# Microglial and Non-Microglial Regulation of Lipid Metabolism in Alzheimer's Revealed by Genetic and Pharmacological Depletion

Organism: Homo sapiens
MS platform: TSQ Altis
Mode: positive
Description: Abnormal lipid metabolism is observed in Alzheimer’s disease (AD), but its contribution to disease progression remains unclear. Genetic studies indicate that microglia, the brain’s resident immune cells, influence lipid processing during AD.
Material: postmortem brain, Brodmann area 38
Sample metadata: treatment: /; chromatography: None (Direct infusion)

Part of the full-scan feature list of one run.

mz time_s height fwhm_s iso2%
562.6 22 4.5e5 9 -
597.2 22 4.4e5 57 -
665.2 23 7.6e5 35 -
656.3 23 7.3e5 15 -
633.4 23 5.4e5 25 -
733.8 23 4.3e5 10 -
692.1 24 5.7e5 17 -
824.8 24 4.7e5 41 -
828.3 24 4.5e5 10 -
899.7 24 4.4e5 27 -
702.5 24 4.3e5 31 -
772.6 25 6.2e5 16 -
838.2 25 5.9e5 17 -
638.7 25 5.7e5 18 -
573.2 25 5.1e5 6 -
751.6 25 5.0e5 27 -
748.5 25 4.7e5 22 -
837.4 25 4.7e5 18 -
913.4 25 4.3e5 10 -
711.0 26 6.8e5 10 -
635.6 26 5.5e5 28 -
610.9 26 5.3e5 10 -
806.3 26 4.5e5 12 -
665.5 26 4.2e5 12 -
645.1 27 8.9e5 11 -
726.5 27 8.5e5 18 -
708.4 27 7.4e5 26 -
983.7 27 6.0e5 9 -
883.3 27 4.8e5 9 -
630.8 27 4.6e5 9 -
971.0 27 4.3e5 14 -
962.7 27 4.3e5 289 -
574.4 27 4.3e5 22 -
782.9 28 5.6e5 8 -
648.8 28 5.3e5 20 -
589.0 28 5.2e5 25 -
604.8 28 5.2e5 4 -
917.6 28 4.6e5 300 -
696.4 29 8.2e5 302 -
704.2 29 6.6e5 12 -
706.1 29 5.1e5 11 -
686.9 29 5.1e5 19 -
777.8 29 5.0e5 9 -
701.0 29 5.0e5 17 -
656.7 29 4.8e5 22 -
776.0 29 4.7e5 13 -
684.1 30 5.3e5 12 -
905.0 30 4.5e5 10 -
541.3 31 5.2e5 5 -
998.7 31 4.5e5 13 -
618.8 31 4.1e5 22 -
918.6 32 4.5e5 26 -
604.2 32 4.4e5 282 -
699.3 33 6.5e5 50 -
673.6 33 5.8e5 29 -
729.9 33 4.6e5 281 -
897.9 34 5.6e5 7 -
583.3 34 4.5e5 42 -
868.8 35 6.6e5 7 -
691.1 35 6.0e5 38 -
661.3 35 5.6e5 23 -
846.7 35 5.2e5 25 -
868.1 35 4.7e5 25 -
927.9 35 4.5e5 10 -
674.6 36 7.3e5 15 -
595.2 36 6.6e5 40 -
730.8 36 5.7e5 24 -
623.1 36 5.5e5 36 -
756.2 36 5.2e5 13 -
594.2 36 4.7e5 21 -
636.1 36 4.7e5 10 -
709.0 37 1.1e6 5 -
723.3 37 5.5e5 7 -
631.2 37 5.2e5 8 -
614.7 37 4.9e5 24 -
733.0 37 4.5e5 12 -
598.8 37 4.4e5 11 -
854.6 37 4.3e5 292 -
731.5 38 9.8e5 7 -
915.4 38 6.6e5 19 -
655.0 38 5.1e5 8 -
728.2 38 5.0e5 18 -
559.0 38 4.2e5 27 -
617.2 39 1.3e6 6 22
772.3 39 5.9e5 13 -
644.1 39 4.4e5 279 -
676.1 39 4.4e5 20 -
714.1 40 6.8e5 16 -
607.7 40 5.3e5 34 -
590.5 40 4.6e5 52 -
562.3 41 1.3e6 4 -
653.4 41 7.7e5 9 -
556.3 42 1.1e6 5 -
557.3 42 7.3e5 6 -
686.2 42 6.3e5 28 -
743.2 43 4.8e5 30 -
603.1 43 4.6e5 20 -
856.6 43 4.1e5 38 -
625.9 44 6.1e5 14 -
870.4 44 5.2e5 11 -
748.7 44 5.1e5 13 -
663.6 44 4.8e5 7 -
619.0 44 4.4e5 13 -
670.9 45 5.5e5 17 -
585.1 45 4.7e5 36 -
721.0 45 4.4e5 262 -
935.8 45 4.3e5 33 -
592.3 46 6.2e5 5 -
553.1 46 4.2e5 52 -
678.4 47 1.2e6 5 -
677.8 47 7.7e5 13 -
703.6 47 7.1e5 35 -
638.6 47 6.3e5 17 -
722.9 47 5.6e5 15 -
810.9 47 5.5e5 6 -
656.3 47 5.3e5 14 -
633.7 48 4.4e5 12 -
582.4 48 4.2e5 32 -
537.1 49 1.2e6 4 -
692.9 49 7.6e5 263 -
674.2 49 7.0e5 266 -
723.9 49 6.7e5 5 -
573.7 49 4.8e5 22 -
652.5 49 4.5e5 271 -
621.8 49 4.5e5 273 -
623.0 49 4.4e5 11 -
719.8 49 4.4e5 4 -
647.7 50 5.3e5 15 -
685.0 50 5.2e5 9 -
777.1 50 5.1e5 9 -
533.5 51 5.8e5 9 -
644.6 51 5.5e5 46 -
534.3 51 5.2e5 11 -
535.2 51 4.7e5 45 -
852.3 51 4.5e5 282 -
822.0 51 4.4e5 8 -
664.0 51 4.3e5 256 -
669.3 52 7.7e5 10 -
606.0 52 7.4e5 14 -
606.8 52 7.0e5 6 -
830.2 52 5.3e5 31 -
807.0 52 4.6e5 5 -
971.0 52 4.3e5 294 -
717.9 52 4.2e5 23 -
634.3 53 7.9e5 10 -
876.5 53 5.6e5 18 -
913.8 53 5.5e5 265 -
564.1 53 4.5e5 10 -
547.5 53 4.4e5 13 -
846.7 54 6.8e5 338 -
746.9 54 6.6e5 274 -
559.4 54 6.6e5 10 -
600.7 54 5.8e5 265 -
678.6 54 5.3e5 9 -
928.2 54 4.9e5 8 -
657.1 54 4.7e5 17 -
585.6 54 4.5e5 30 -
926.7 54 4.3e5 6 -
560.0 54 4.3e5 17 -
598.3 55 1.3e6 5 -
597.5 55 7.7e5 9 -
675.1 55 6.2e5 264 -
576.9 55 4.8e5 23 -
727.4 55 4.4e5 18 -
689.0 56 6.3e5 280 -
595.6 56 5.7e5 10 -
673.1 56 4.4e5 283 -
617.6 57 1.1e6 7 -
616.8 57 8.4e5 8 -
826.2 57 6.1e5 3 -
572.3 57 4.6e5 31 -
844.9 57 4.4e5 247 -
587.1 57 4.3e5 6 -
601.0 58 8.6e5 258 -
650.3 58 6.5e5 303 -
581.3 58 6.4e5 19 -
724.2 58 6.1e5 244 -
626.0 58 5.6e5 262 -
605.0 58 5.3e5 249 -
827.7 58 4.9e5 259 -
640.9 58 4.6e5 252 -
707.7 58 4.4e5 252 -
746.2 58 4.4e5 261 -
565.0 59 8.3e5 6 -
684.7 59 6.7e5 251 -
704.1 59 5.7e5 254 -
899.5 59 4.2e5 298 -
943.8 59 4.2e5 287 -
671.3 60 6.6e5 250 -
642.6 60 6.1e5 260 -
633.4 60 5.0e5 259 -
656.7 60 4.6e5 250 -
728.7 301 5.8e5 272 -
720.5 301 5.2e5 265 -
618.8 301 4.3e5 257 -
776.8 302 9.8e5 247 -
778.8 302 8.7e5 250 -
606.6 302 5.9e5 249 -
808.7 302 5.7e5 5 -
824.6 302 4.7e5 263 -
686.7 303 6.0e5 256 -
949.0 303 5.9e5 247 -
666.9 303 5.7e5 255 -
616.3 303 5.4e5 253 -
890.9 303 4.6e5 323 -
921.8 303 4.5e5 317 -
844.6 304 8.2e5 248 -
719.2 304 7.5e5 269 -
607.4 304 7.2e5 284 -
630.4 304 5.7e5 275 -
749.3 304 5.3e5 276 -
717.6 304 5.1e5 260 -
699.7 304 4.6e5 247 -
753.3 305 9.0e5 4 -
631.5 305 8.0e5 281 -
628.0 305 6.9e5 5 -
639.0 305 6.8e5 270 -
629.1 305 5.9e5 262 -
649.5 305 5.0e5 267 -
934.6 305 6.6e5 5 -
609.9 305 6.0e5 4 -
744.3 305 4.4e5 252 -
668.7 305 4.4e5 249 -
780.2 306 8.6e5 262 -
669.9 306 8.4e5 264 -
735.8 306 8.4e5 253 -
727.6 306 6.4e5 7 -
675.6 306 5.8e5 272 -
700.3 306 5.7e5 261 -
637.0 306 5.7e5 3 -
662.2 306 5.5e5 257 -
613.7 306 4.9e5 292 -
668.3 307 7.1e5 4 -
641.6 307 5.1e5 14 -
838.2 307 4.2e5 3 -
679.6 308 9.2e5 7 -
714.1 308 9.0e5 14 -
698.7 308 8.8e5 6 -
697.7 308 7.4e5 10 -
671.6 308 6.7e5 9 -
701.0 308 5.3e5 257 -
747.8 308 5.1e5 10 -
663.7 308 4.3e5 325 -
621.3 309 1.2e6 19 -
752.9 309 1.1e6 4 -
772.6 309 9.5e5 268 -
655.4 309 5.9e5 278 -
634.3 309 5.5e5 6 -
686.0 309 5.0e5 250 -
661.1 309 4.9e5 6 -
659.5 309 4.5e5 8 -
606.4 309 6.8e5 19 -
709.7 309 6.0e5 9 -
702.7 309 4.9e5 254 -
807.3 310 8.4e5 16 -
654.7 310 6.3e5 280 -
718.2 310 5.2e5 270 -
763.6 311 1.3e6 18 -
772.0 311 5.2e5 254 -
677.2 311 5.1e5 9 -
607.8 311 4.9e5 22 -
635.6 312 6.0e5 273 -
905.7 312 5.6e5 13 -
731.7 312 5.0e5 11 -
669.3 313 9.3e5 14 -
727.2 313 6.1e5 271 -
630.7 313 6.0e5 14 -
689.8 313 5.1e5 262 -
647.9 313 4.9e5 258 -
844.8 313 4.4e5 11 -
619.1 313 9.0e5 9 -
743.3 313 6.2e5 255 -
640.0 313 6.1e5 6 -
641.2 313 5.7e5 278 -
824.5 313 5.2e5 278 -
638.7 314 8.3e5 26 -
640.5 314 7.5e5 10 -
965.8 314 7.2e5 6 -
725.5 314 7.0e5 288 -
678.4 314 6.4e5 257 -
661.6 314 6.4e5 11 -
632.4 314 6.3e5 266 -
715.7 314 5.9e5 278 -
808.0 314 5.7e5 14 -
862.6 314 5.3e5 106 -
805.7 314 4.6e5 280 -
745.1 314 4.5e5 10 -
709.3 315 1.0e6 267 -
700.7 315 7.2e5 26 -
615.5 315 5.4e5 271 -
610.6 315 5.3e5 29 -
913.6 315 5.1e5 6 -
718.6 316 7.3e5 282 -
750.2 316 6.7e5 6 -
616.8 316 6.5e5 18 -
749.3 316 6.1e5 10 -
705.6 316 5.2e5 6 -
636.3 316 5.1e5 10 -
940.7 316 4.9e5 7 -
731.2 316 4.4e5 22 -
871.7 316 4.1e5 325 -
763.1 317 6.7e5 13 -
656.6 317 6.1e5 7 -
612.4 317 5.8e5 265 -
981.4 317 5.4e5 10 -
644.3 317 5.1e5 21 -
657.9 317 4.7e5 304 -
897.0 317 4.4e5 279 -
724.4 317 7.1e5 21 -
622.8 317 6.0e5 265 -
606.0 317 5.3e5 263 -
642.0 317 5.2e5 281 -
651.5 318 1.8e6 6 -
652.3 318 1.2e6 41 -
653.5 318 1.1e6 12 -
625.1 318 8.2e5 26 -
671.2 318 7.8e5 10 -
846.3 318 5.7e5 262 -
633.0 318 5.1e5 296 -
729.8 318 5.0e5 16 -
658.5 318 4.6e5 8 -
898.6 318 4.6e5 33 -
673.2 318 4.6e5 47 -
689.4 319 7.9e5 297 -
605.1 319 7.3e5 11 -
647.0 319 6.9e5 13 -
705.9 319 5.2e5 20 -
961.9 319 4.5e5 14 -
727.6 319 4.3e5 8 -
612.7 319 4.1e5 4 -
627.0 320 1.1e6 6 -
779.4 320 9.8e5 13 -
627.5 320 6.3e5 18 -
928.4 320 5.5e5 35 -
927.7 320 5.3e5 279 -
675.9 320 5.2e5 10 -
828.5 320 4.6e5 47 -
618.8 320 4.3e5 6 -
951.9 320 4.1e5 274 -
647.5 321 8.7e5 314 -
662.5 321 5.3e5 16 -
614.6 321 4.6e5 20 -
703.9 321 1.1e6 28 -
758.3 321 9.9e5 37 -
704.5 321 8.7e5 39 -
665.2 321 8.1e5 15 -
705.5 321 7.3e5 9 -
640.1 321 6.0e5 10 -
647.8 321 5.6e5 8 -
685.5 321 5.0e5 272 -
653.3 322 6.9e5 7 -
728.5 322 6.9e5 79 -
691.9 322 6.6e5 17 -
634.4 322 4.9e5 10 -
851.5 323 8.4e5 9 -
730.5 323 7.4e5 22 -
631.1 323 6.6e5 7 -
807.6 323 6.5e5 46 -
670.3 323 6.2e5 26 -
687.0 323 5.7e5 49 -
758.9 323 5.6e5 5 -
684.9 323 4.9e5 9 -
744.7 323 4.3e5 51 -
736.3 324 6.6e5 22 -
747.0 324 6.6e5 25 -
605.6 324 5.8e5 27 -
690.4 324 5.8e5 5 -
661.3 324 5.7e5 10 -
702.3 324 4.8e5 6 -
988.6 324 4.5e5 10 -
644.9 325 7.5e5 3 -
631.8 325 6.9e5 13 -
940.6 325 6.5e5 8 -
726.9 325 6.3e5 14 -
662.1 325 5.6e5 17 -
773.0 325 5.1e5 6 -
707.5 325 4.9e5 292 -
806.8 325 4.8e5 5 -
648.7 325 4.6e5 9 -
826.2 325 4.5e5 12 -
852.1 325 8.2e5 2 -
720.1 325 6.9e5 13 -
804.8 325 6.5e5 12 -
830.7 325 5.2e5 14 -
913.5 325 4.5e5 6 -
927.2 325 4.4e5 9 -
603.8 325 4.3e5 6 -
861.6 325 4.2e5 15 -
713.6 326 1.0e6 14 -
675.1 326 7.7e5 14 -
748.2 326 6.5e5 24 -
617.1 326 5.8e5 20 -
722.2 326 5.7e5 24 -
613.2 326 5.4e5 30 -
939.2 326 4.3e5 21 -
971.4 326 4.2e5 17 -
622.1 326 4.1e5 11 -
746.6 327 8.0e5 30 -
749.6 327 6.0e5 46 -
631.5 328 7.5e5 35 -
